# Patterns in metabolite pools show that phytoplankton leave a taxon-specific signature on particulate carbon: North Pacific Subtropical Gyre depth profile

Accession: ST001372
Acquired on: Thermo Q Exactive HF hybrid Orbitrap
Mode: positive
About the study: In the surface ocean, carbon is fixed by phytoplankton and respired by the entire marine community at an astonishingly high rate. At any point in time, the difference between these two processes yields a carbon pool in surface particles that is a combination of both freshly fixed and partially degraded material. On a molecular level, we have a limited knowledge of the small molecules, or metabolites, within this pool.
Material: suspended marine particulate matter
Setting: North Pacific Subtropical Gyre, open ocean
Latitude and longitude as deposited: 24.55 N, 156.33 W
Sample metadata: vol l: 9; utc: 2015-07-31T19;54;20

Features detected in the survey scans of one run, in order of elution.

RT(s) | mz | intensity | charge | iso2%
248 | 366.213 | 8.3e4 | - | -
248 | 338.181 | 7.2e4 | - | -
248 | 321.155 | 4.8e4 | - | -
249 | 343.137 | 2.7e5 | 1 | -
249 | 141.047 | 2.3e5 | - | -
249 | 216.096 | 9.2e4 | - | -
249 | 279.171 | 1.4e5 | 1 | -
249 | 200.991 | 4.0e4 | - | -
250 | 416.722 | 7.0e4 | 2 | -
251 | 355.139 | 4.7e4 | - | -
251 | 408.223 | 4.6e4 | - | -
251 | 320.724 | 5.0e4 | - | -
252 | 345.153 | 5.0e4 | - | -
252 | 272.186 | 8.5e4 | - | -
253 | 452.227 | 4.5e4 | 2 | -
254 | 384.162 | 1.5e5 | - | -
254 | 405.136 | 2.2e5 | 1 | -
254 | 252.080 | 1.7e5 | 2 | -
254 | 382.150 | 1.5e5 | - | -
254 | 231.567 | 6.9e4 | - | -
254 | 260.067 | 4.6e4 | - | -
255 | 141.047 | 1.8e5 | - | -
255 | 377.146 | 7.2e4 | - | -
255 | 488.307 | 5.5e5 | 1 | 4
255 | 216.096 | 7.6e4 | - | -
255 | 241.102 | 4.3e4 | - | -
255 | 468.245 | 1.4e5 | 1 | -
256 | 405.176 | 2.7e5 | 1 | -
256 | 445.169 | 5.7e4 | - | -
256 | 143.040 | 1.6e5 | - | -
256 | 153.055 | 4.9e4 | - | -
259 | 171.993 | 5.6e5 | 1 | -
260 | 141.047 | 1.9e5 | 1 | -
260 | 371.132 | 1.8e5 | 1 | -
260 | 370.208 | 1.5e5 | - | -
260 | 394.208 | 1.2e5 | - | -
260 | 474.256 | 7.4e4 | - | -
260 | 366.176 | 7.2e4 | - | -
260 | 375.163 | 5.6e4 | - | -
260 | 479.211 | 5.3e4 | - | -
260 | 349.150 | 4.5e4 | - | -
260 | 129.055 | 4.4e4 | - | -
261 | 440.213 | 7.6e4 | - | -
261 | 343.137 | 5.4e4 | - | -
261 | 183.989 | 5.2e4 | - | -
264 | 496.223 | 7.2e4 | 2 | -
265 | 447.184 | 1.6e5 | 1 | -
265 | 470.261 | 6.6e4 | - | -
265 | 442.229 | 5.7e4 | - | -
265 | 111.021 | 2.9e5 | - | -
265 | 407.192 | 4.1e4 | - | -
266 | 231.117 | 1.0e5 | - | -
266 | 260.129 | 9.7e4 | - | -
266 | 259.148 | 4.0e4 | - | -
266 | 141.047 | 3.2e5 | 1 | -
266 | 111.045 | 3.0e5 | - | -
266 | 109.029 | 2.7e5 | - | -
266 | 115.039 | 2.4e5 | - | -
266 | 129.055 | 1.9e5 | - | -
266 | 145.050 | 1.6e5 | - | -
266 | 126.055 | 1.2e5 | - | -
268 | 348.156 | 1.4e5 | 1 | -
269 | 99.045 | 3.7e5 | - | -
269 | 113.060 | 3.5e5 | - | -
269 | 129.055 | 3.2e5 | - | -
269 | 109.029 | 2.9e5 | - | -
269 | 113.024 | 2.7e5 | - | -
269 | 141.055 | 1.8e5 | - | -
269 | 126.055 | 1.4e5 | - | -
269 | 115.039 | 1.1e5 | - | -
269 | 110.061 | 1.1e5 | - | -
269 | 145.050 | 8.4e4 | - | -
269 | 125.060 | 7.8e4 | - | -
269 | 183.989 | 5.5e4 | - | -
269 | 177.055 | 5.5e4 | - | -
269 | 288.182 | 5.2e4 | - | -
269 | 285.131 | 8.5e4 | - | -
269 | 263.149 | 6.6e4 | - | -
269 | 280.176 | 6.0e4 | - | -
269 | 308.207 | 5.5e4 | - | -
269 | 520.334 | 4.9e4 | - | -
270 | 338.181 | 1.1e5 | - | -
270 | 216.096 | 7.2e4 | - | -
270 | 418.208 | 4.7e4 | - | -
270 | 343.137 | 1.2e5 | 1 | -
270 | 355.139 | 6.1e4 | - | -
270 | 366.213 | 5.2e4 | - | -
271 | 502.751 | 7.4e4 | 2 | -
272 | 394.208 | 7.8e4 | - | -
272 | 422.239 | 2.4e5 | 1 | -
272 | 359.171 | 2.2e5 | 1 | -
272 | 456.163 | 1.2e5 | 1 | -
272 | 301.129 | 8.3e4 | - | -
272 | 399.163 | 5.8e4 | - | -
273 | 109.029 | 2.2e5 | - | -
273 | 113.024 | 2.1e5 | - | -
273 | 129.055 | 2.0e5 | - | -
273 | 141.047 | 1.3e5 | - | -
273 | 110.061 | 9.9e4 | - | -
273 | 115.039 | 9.2e4 | - | -
273 | 126.055 | 8.9e4 | - | -
273 | 96.045 | 8.6e4 | - | -
273 | 145.050 | 7.5e4 | - | -
273 | 177.128 | 5.5e4 | - | -
274 | 340.260 | 8.3e4 | - | -
275 | 99.045 | 5.2e5 | 1 | -
275 | 180.055 | 1.7e5 | 2 | -
275 | 303.144 | 1.3e5 | 1 | -
275 | 364.197 | 9.1e4 | - | -
275 | 359.111 | 5.5e4 | - | -
275 | 123.046 | 4.0e4 | - | -
276 | 382.208 | 8.5e4 | - | -
276 | 357.116 | 4.6e4 | - | -
276 | 111.021 | 3.6e5 | - | -
276 | 401.179 | 1.8e5 | 1 | -
276 | 396.223 | 1.2e5 | 1 | -
276 | 361.186 | 6.8e4 | - | -
276 | 424.255 | 6.3e4 | - | -
276 | 216.094 | 7.4e4 | - | -
276 | 111.985 | 4.7e4 | - | -
277 | 450.234 | 5.8e4 | - | -
277 | 387.166 | 4.9e4 | - | -
278 | 340.197 | 4.8e4 | - | -
278 | 345.152 | 5.0e4 | - | -
280 | 447.246 | 4.1e4 | - | -
280 | 496.763 | 8.0e4 | 2 | -
280 | 183.989 | 4.4e4 | - | -
282 | 234.093 | 2.2e5 | 2 | -
282 | 467.180 | 1.1e5 | 1 | -
282 | 488.271 | 5.4e4 | - | -
282 | 538.270 | 1.0e5 | 2 | -
283 | 141.047 | 1.1e5 | 1 | -
284 | 321.155 | 4.1e4 | - | -
285 | 291.144 | 5.0e4 | - | -
285 | 313.126 | 2.4e5 | 1 | -
285 | 336.202 | 1.1e5 | 1 | -
285 | 308.171 | 1.0e5 | - | -
285 | 197.117 | 7.4e4 | - | -
285 | 229.191 | 5.6e4 | - | -
285 | 297.152 | 4.4e4 | - | -
286 | 364.233 | 6.3e4 | - | -
286 | 301.165 | 4.2e4 | - | -
286 | 111.021 | 3.2e5 | - | -
286 | 426.709 | 7.1e4 | 2 | -
287 | 166.080 | 6.3e4 | - | -
287 | 111.044 | 2.6e5 | - | -
287 | 109.029 | 1.5e5 | - | -
287 | 115.039 | 1.3e5 | - | -
287 | 99.045 | 1.1e5 | - | -
287 | 129.055 | 9.7e4 | - | -
287 | 145.050 | 7.2e4 | - | -
287 | 126.055 | 6.8e4 | - | -
287 | 200.992 | 4.6e4 | - | -
288 | 401.179 | 5.8e4 | - | -
288 | 183.988 | 4.4e4 | - | -
289 | 134.072 | 4.7e4 | - | -
290 | 447.185 | 1.1e5 | 1 | -
290 | 442.229 | 9.8e4 | 1 | -
290 | 482.261 | 8.6e4 | - | -
290 | 419.192 | 8.2e4 | 1 | -
290 | 216.096 | 6.7e4 | - | -
290 | 392.229 | 5.4e4 | - | -
290 | 407.192 | 5.2e4 | - | -
291 | 295.179 | 1.1e5 | 2 | -
291 | 506.261 | 7.3e4 | - | -
292 | 385.150 | 4.1e4 | - | -
293 | 111.021 | 2.9e5 | - | -
293 | 127.039 | 4.6e5 | - | -
294 | 135.097 | 2.9e5 | - | -
294 | 134.090 | 1.7e5 | - | -
294 | 489.198 | 9.0e4 | 1 | -
294 | 524.235 | 4.8e4 | - | -
295 | 141.047 | 2.3e5 | - | -
295 | 111.044 | 2.1e5 | - | -
295 | 129.055 | 1.9e5 | - | -
295 | 99.045 | 1.7e5 | - | -
295 | 115.039 | 1.5e5 | - | -
295 | 126.055 | 1.0e5 | - | -
295 | 145.050 | 1.0e5 | - | -
295 | 231.116 | 8.5e4 | - | -
295 | 109.029 | 8.0e4 | - | -
295 | 112.040 | 4.4e4 | - | -
295 | 180.094 | 1.9e5 | - | -
295 | 183.112 | 5.1e4 | - | -
295 | 172.072 | 4.4e4 | - | -
296 | 151.092 | 5.5e5 | 1 | -
296 | 136.100 | 1.6e5 | 1 | -
296 | 306.081 | 1.4e5 | - | -
296 | 265.055 | 1.1e5 | - | -
296 | 277.056 | 7.3e4 | - | -
296 | 197.097 | 5.3e4 | - | -
296 | 166.080 | 4.3e4 | - | -
296 | 171.568 | 4.2e5 | 2 | -
296 | 133.084 | 4.1e5 | - | -
296 | 182.106 | 4.0e5 | 1 | -
296 | 151.055 | 3.9e5 | 2 | -
296 | 180.096 | 3.2e5 | - | -
296 | 317.075 | 1.1e5 | - | -
296 | 151.556 | 5.9e4 | - | -
296 | 163.579 | 4.0e4 | - | -
